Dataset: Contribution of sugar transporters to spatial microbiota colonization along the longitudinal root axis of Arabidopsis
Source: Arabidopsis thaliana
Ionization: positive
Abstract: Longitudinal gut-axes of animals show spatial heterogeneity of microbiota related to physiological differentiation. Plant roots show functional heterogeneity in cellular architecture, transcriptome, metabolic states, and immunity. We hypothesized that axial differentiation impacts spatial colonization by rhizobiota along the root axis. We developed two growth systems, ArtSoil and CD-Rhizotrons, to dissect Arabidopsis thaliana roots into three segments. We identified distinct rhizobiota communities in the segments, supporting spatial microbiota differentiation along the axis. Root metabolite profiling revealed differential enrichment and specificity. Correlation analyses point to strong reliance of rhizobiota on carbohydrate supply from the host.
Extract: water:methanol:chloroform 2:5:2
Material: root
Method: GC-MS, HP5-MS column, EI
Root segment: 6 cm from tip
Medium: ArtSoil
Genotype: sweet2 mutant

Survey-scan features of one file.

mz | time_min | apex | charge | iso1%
188.0 | 16.00 | 2.3e3 | - | -
230.1 | 16.00 | 1.9e3 | - | -
215.0 | 16.00 | 1.7e3 | - | -
174.0 | 16.00 | 1.7e3 | - | -
257.1 | 16.00 | 4.8e3 | - | -
158.1 | 16.00 | 4.0e3 | - | -
102.0 | 16.00 | 2.3e3 | - | -
172.0 | 16.00 | 1.9e3 | - | -
241.0 | 16.00 | 1.4e3 | - | -
227.0 | 16.00 | 7.5e3 | 1 | 26
130.0 | 16.00 | 5.0e3 | - | -
186.1 | 16.00 | 4.9e3 | - | -
202.0 | 16.00 | 4.5e3 | - | -
213.0 | 16.00 | 3.7e3 | - | -
232.1 | 16.00 | 3.3e3 | - | -
84.0 | 16.00 | 3.0e3 | - | -
115.0 | 16.00 | 2.7e3 | - | -
187.0 | 16.00 | 2.4e3 | - | -
128.0 | 16.00 | 2.3e3 | - | -
89.0 | 16.00 | 2.3e3 | - | -
170.0 | 16.00 | 2.1e3 | - | -
142.0 | 16.00 | 2.1e3 | - | -
185.0 | 16.00 | 1.9e3 | - | -
156.0 | 16.00 | 1.9e3 | - | -
144.0 | 16.00 | 1.6e3 | - | -
114.0 | 16.00 | 1.5e3 | - | -
141.0 | 16.00 | 1.4e3 | - | -
184.0 | 16.00 | 1.4e3 | - | -
216.0 | 16.00 | 1.4e3 | - | -
201.0 | 16.00 | 1.3e3 | - | -
233.0 | 16.01 | 3.5e3 | 1 | 23
72.1 | 16.01 | 2.8e3 | - | -
383.1 | 16.01 | 1.8e3 | 1 | 28
153.0 | 16.01 | 1.4e3 | - | -
67.0 | 16.01 | 1.6e3 | - | -
155.0 | 16.01 | 1.6e3 | - | -
85.1 | 16.02 | 4.5e3 | - | -
71.1 | 16.02 | 5.2e3 | - | -
99.0 | 16.02 | 2.2e3 | - | -
113.0 | 16.02 | 2.2e3 | - | -
111.0 | 16.02 | 1.3e3 | - | -
437.2 | 16.03 | 4.5e3 | - | -
308.1 | 16.05 | 8.9e3 | 1 | 31
146.1 | 16.05 | 3.1e3 | - | -
438.2 | 16.05 | 1.7e3 | - | -
118.0 | 16.05 | 1.4e3 | - | -
323.1 | 16.06 | 3.0e3 | - | -
263.0 | 16.07 | 1.8e3 | - | -
324.1 | 16.08 | 1.7e3 | 1 | 34
351.1 | 16.08 | 2.2e3 | - | -
250.0 | 16.08 | 1.3e3 | - | -
322.1 | 16.09 | 9.0e3 | - | -
320.1 | 16.09 | 4.3e3 | - | -
262.0 | 16.09 | 4.1e3 | - | -
157.0 | 16.09 | 3.8e3 | - | -
248.0 | 16.09 | 1.7e3 | - | -
319.1 | 16.09 | 1.1e4 | - | -
307.1 | 16.09 | 6.0e3 | - | -
247.0 | 16.09 | 1.4e3 | - | -
334.1 | 16.09 | 1.3e3 | - | -
306.1 | 16.09 | 3.4e3 | - | -
291.1 | 16.09 | 2.3e3 | - | -
331.1 | 16.10 | 5.0e3 | - | -
249.0 | 16.10 | 3.6e3 | - | -
321.1 | 16.10 | 3.2e3 | - | -
119.0 | 16.10 | 2.9e3 | - | -
277.1 | 16.10 | 2.6e3 | - | -
221.0 | 16.10 | 3.5e3 | - | -
91.0 | 16.10 | 2.9e3 | - | -
245.0 | 16.10 | 2.5e3 | - | -
145.0 | 16.10 | 1.6e3 | - | -
219.1 | 16.10 | 8.0e3 | - | -
133.0 | 16.10 | 7.7e3 | - | -
189.0 | 16.10 | 6.6e3 | - | -
206.1 | 16.10 | 5.4e3 | - | -
305.1 | 16.10 | 5.4e3 | - | -
143.0 | 16.10 | 3.1e3 | - | -
163.0 | 16.10 | 2.7e3 | - | -
345.1 | 16.10 | 1.9e3 | - | -
222.0 | 16.10 | 1.5e3 | - | -
169.1 | 16.10 | 9.3e3 | 1 | 20
243.1 | 16.10 | 8.4e3 | 1 | 27
117.0 | 16.10 | 8.3e3 | - | -
271.1 | 16.10 | 7.9e3 | 1 | 27
229.1 | 16.10 | 3.1e3 | - | -
203.0 | 16.10 | 2.8e3 | - | -
332.1 | 16.10 | 2.3e3 | - | -
177.0 | 16.10 | 1.4e3 | - | -
333.0 | 16.10 | 1.3e3 | - | -
231.0 | 16.11 | 4.1e3 | - | -
220.0 | 16.11 | 3.2e3 | - | -
288.1 | 16.16 | 1.3e3 | - | -
327.2 | 16.16 | 1.9e3 | - | -
206.1 | 16.22 | 3.3e3 | - | -
245.0 | 16.22 | 1.5e3 | - | -
189.0 | 16.24 | 3.3e3 | - | -
103.0 | 16.24 | 1.2e4 | 1 | 13
205.0 | 16.24 | 8.6e3 | - | -
441.2 | 16.24 | 5.1e3 | 1 | 40
293.1 | 16.24 | 4.8e3 | 1 | 32
456.2 | 16.24 | 4.1e3 | 1 | 48
177.0 | 16.24 | 2.5e3 | - | -
230.1 | 16.24 | 2.3e3 | - | -
135.0 | 16.24 | 1.7e3 | - | -
101.0 | 16.24 | 1.6e3 | - | -
244.0 | 16.24 | 1.5e3 | - | -
99.0 | 16.24 | 1.4e3 | - | -
291.1 | 16.24 | 9.8e3 | 1 | 31
393.2 | 16.24 | 7.0e3 | 1 | 43
507.2 | 16.24 | 5.1e3 | 1 | 53
134.0 | 16.24 | 3.0e3 | - | -
130.0 | 16.24 | 2.8e3 | - | -
243.0 | 16.24 | 2.7e3 | - | -
190.1 | 16.24 | 2.5e3 | - | -
161.0 | 16.24 | 2.4e3 | - | -
419.1 | 16.24 | 2.3e3 | 1 | 39
203.0 | 16.24 | 2.2e3 | - | -
157.0 | 16.24 | 2.2e3 | - | -
231.0 | 16.24 | 1.9e3 | - | -
382.1 | 16.24 | 1.8e3 | - | -
271.0 | 16.24 | 1.3e3 | 1 | 24
406.1 | 16.24 | 1.3e3 | - | -
433.2 | 16.25 | 1.1e4 | 1 | 46
143.0 | 16.25 | 3.8e3 | - | -
215.0 | 16.25 | 1.6e3 | - | -
317.1 | 16.25 | 1.5e3 | - | -
223.0 | 16.25 | 3.5e3 | - | -
343.1 | 16.25 | 3.4e3 | - | -
329.0 | 16.25 | 1.3e3 | - | -
208.9 | 16.26 | 3.2e3 | 1 | 19
417.1 | 16.26 | 2.1e3 | 1 | 42
268.0 | 16.26 | 1.4e3 | - | -
268.9 | 16.26 | 1.3e3 | - | -
341.0 | 16.26 | 7.5e3 | - | -
295.1 | 16.26 | 4.8e3 | 1 | 29
415.0 | 16.26 | 4.6e3 | - | -
401.9 | 16.26 | 1.8e3 | - | -
505.1 | 16.26 | 1.6e3 | 1 | 46
279.1 | 16.26 | 1.4e3 | - | -
429.1 | 16.26 | 7.9e3 | 1 | 46
503.1 | 16.26 | 4.9e3 | 1 | 51
327.0 | 16.26 | 3.5e3 | 1 | 35
342.0 | 16.26 | 3.1e3 | - | -
431.1 | 16.26 | 2.5e3 | - | -
416.0 | 16.26 | 2.3e3 | - | -
324.9 | 16.26 | 2.1e3 | - | -
399.0 | 16.26 | 1.7e3 | 1 | 38
401.0 | 16.27 | 3.5e3 | - | -
145.0 | 16.27 | 1.8e3 | - | -
460.9 | 16.27 | 1.8e3 | 1 | 47
339.0 | 16.27 | 1.3e3 | - | -
358.1 | 16.27 | 9.1e3 | 1 | 31
233.0 | 16.27 | 4.3e3 | - | -
234.0 | 16.27 | 1.3e3 | - | -
252.0 | 16.31 | 1.3e3 | - | -
373.1 | 16.34 | 1.8e3 | 1 | 33
327.2 | 16.36 | 3.9e3 | 1 | 32
145.0 | 16.36 | 1.8e3 | - | -
341.0 | 16.39 | 1.5e3 | - | -
361.1 | 16.41 | 1.7e3 | 1 | 38
103.0 | 16.43 | 4.8e3 | - | -
229.0 | 16.43 | 1.8e3 | - | -
205.1 | 16.43 | 1.0e4 | 1 | 24
217.1 | 16.43 | 7.6e3 | 1 | 23
89.0 | 16.43 | 1.8e3 | - | -
129.0 | 16.44 | 2.8e3 | - | -
157.0 | 16.44 | 2.5e3 | - | -
327.3 | 16.44 | 9.0e3 | 1 | 26
262.1 | 16.44 | 1.9e3 | - | -
299.0 | 16.47 | 1.6e3 | - | -
292.1 | 16.47 | 1.3e3 | - | -
290.1 | 16.48 | 4.1e3 | 1 | 31
305.1 | 16.48 | 1.4e3 | - | -
301.0 | 16.50 | 1.5e3 | - | -
316.1 | 16.50 | 3.6e3 | - | -
317.1 | 16.50 | 1.5e3 | - | -
202.0 | 16.50 | 1.4e3 | - | -
230.0 | 16.50 | 1.8e3 | - | -
364.1 | 16.51 | 1.5e3 | 1 | 34
205.0 | 16.54 | 3.4e3 | - | -
293.1 | 16.54 | 3.2e3 | 1 | 29
206.0 | 16.54 | 1.7e3 | - | -
97.0 | 16.59 | 2.9e3 | - | -
83.0 | 16.59 | 1.5e3 | - | -
157.1 | 16.59 | 5.5e3 | 1 | 15
139.0 | 16.59 | 3.2e3 | 1 | 17
155.1 | 16.59 | 2.6e3 | - | -
111.0 | 16.59 | 1.7e3 | - | -
229.0 | 16.60 | 1.6e3 | - | -
319.1 | 16.63 | 2.1e3 | - | -
221.0 | 16.68 | 2.8e3 | - | -
295.0 | 16.68 | 1.5e3 | - | -
126.0 | 16.69 | 6.1e3 | - | -
97.1 | 16.69 | 3.8e3 | - | -
83.0 | 16.69 | 2.5e3 | - | -
143.0 | 16.69 | 1.8e3 | - | -
157.1 | 16.70 | 8.1e3 | 1 | 12
139.1 | 16.70 | 3.6e3 | 1 | 19
111.0 | 16.70 | 2.9e3 | - | -
201.1 | 16.70 | 1.6e3 | - | -
